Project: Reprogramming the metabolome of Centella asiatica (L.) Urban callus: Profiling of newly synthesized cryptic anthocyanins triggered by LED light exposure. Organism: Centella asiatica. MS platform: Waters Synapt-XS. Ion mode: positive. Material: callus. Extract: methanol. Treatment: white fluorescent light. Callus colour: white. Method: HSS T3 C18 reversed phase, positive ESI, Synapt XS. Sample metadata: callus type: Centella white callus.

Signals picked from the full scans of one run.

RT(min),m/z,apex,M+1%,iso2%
8.68,713.223,3.9e2,45,-
8.68,481.202,2.5e2,-,-
8.68,179.082,2.1e2,-,-
8.69,823.288,6.5e2,-,-
8.69,409.148,5.0e2,-,-
8.69,537.232,2.8e2,-,-
8.69,652.238,2.5e2,-,-
8.69,528.245,2.3e2,49,-
8.69,404.187,1.9e2,-,-
8.69,652.227,2.4e2,-,-
8.69,334.208,3.1e2,-,-
8.69,449.149,2.0e2,-,-
8.70,224.150,3.8e2,-,-
8.70,334.202,3.7e2,-,-
8.70,471.209,3.0e2,-,-
8.70,661.227,2.2e2,-,-
8.70,642.298,5.7e2,42,-
8.70,224.148,3.7e2,-,-
8.70,436.163,2.3e2,-,-
8.70,577.240,2.2e2,38,-
8.70,296.138,2.1e2,-,-
8.71,595.253,6.8e2,-,-
8.71,507.228,4.8e2,35,-
8.71,331.145,4.5e2,-,-
8.71,403.200,3.9e2,-,-
8.71,265.131,3.3e2,-,-
8.71,679.248,2.5e2,-,-
8.71,565.243,2.0e2,-,-
8.71,908.286,6.4e2,-,-
8.71,349.159,6.4e2,22,-
8.71,642.308,5.1e2,22,-
8.71,471.195,4.7e2,-,-
8.71,403.193,4.1e2,-,-
8.71,435.162,3.8e2,-,-
8.71,642.286,3.8e2,43,-
8.71,205.103,2.9e2,-,-
8.71,527.167,2.1e2,-,-
8.72,647.240,4.1e2,-,-
8.72,453.176,3.9e2,-,-
8.72,223.117,3.9e2,-,-
8.72,471.189,3.7e2,-,-
8.72,251.095,3.5e2,-,-
8.72,348.180,2.2e2,-,-
8.72,158.975,2.1e2,-,-
8.72,547.228,1.9e2,-,-
8.72,453.183,3.3e2,39,-
8.72,647.256,5.4e2,-,-
8.72,909.294,2.9e2,-,-
8.73,170.134,4.9e2,-,-
8.73,909.279,3.0e2,-,-
8.73,188.145,4.9e2,-,-
8.74,354.315,2.7e2,-,-
8.74,567.247,2.6e2,-,-
8.74,495.265,3.8e2,29,-
8.74,210.129,2.2e2,-,-
8.75,727.240,2.4e2,-,-
8.75,666.298,2.1e2,32,-
8.75,289.077,1.9e2,-,-
8.76,227.158,5.7e2,-,-
8.76,567.189,3.1e2,37,-
8.77,289.184,3.0e2,-,-
8.77,551.232,4.3e2,-,-
8.77,209.146,4.0e2,-,-
8.77,181.149,2.0e2,-,-
8.77,347.188,2.0e2,-,-
8.77,636.195,3.3e2,-,-
8.77,444.183,2.6e2,-,-
8.77,194.135,2.4e2,-,-
8.77,481.204,2.2e2,-,-
8.78,536.160,3.8e2,-,-
8.78,390.238,2.4e2,-,-
8.78,426.178,3.7e2,41,-
8.78,609.268,2.1e2,-,-
8.78,191.010,1.9e2,-,-
8.79,457.224,4.2e2,47,-
8.79,822.259,2.3e2,-,-
8.79,444.192,2.2e2,-,-
8.79,247.191,3.2e2,-,-
8.79,506.204,2.0e2,-,-
8.79,579.180,3.4e2,-,-
8.79,549.165,2.8e2,-,-
8.79,603.187,2.3e2,-,-
8.79,194.134,2.2e2,-,-
8.80,177.068,2.1e2,-,-
8.82,649.268,2.4e2,-,-
8.82,181.067,2.2e2,-,-
8.82,301.167,2.0e2,-,-
8.82,369.149,2.6e2,-,-
8.82,251.093,2.5e2,-,-
8.84,445.173,2.4e2,-,-
8.85,482.230,6.1e2,32,22
8.85,338.237,5.5e2,20,-
8.85,247.192,3.2e2,-,-
8.85,549.174,2.8e2,33,-
8.85,191.008,2.3e2,-,-
8.85,482.225,6.1e2,32,22
8.85,360.223,5.0e2,-,-
8.85,636.193,4.1e2,-,-
8.85,908.304,2.2e2,-,-
8.86,538.177,3.3e2,-,-
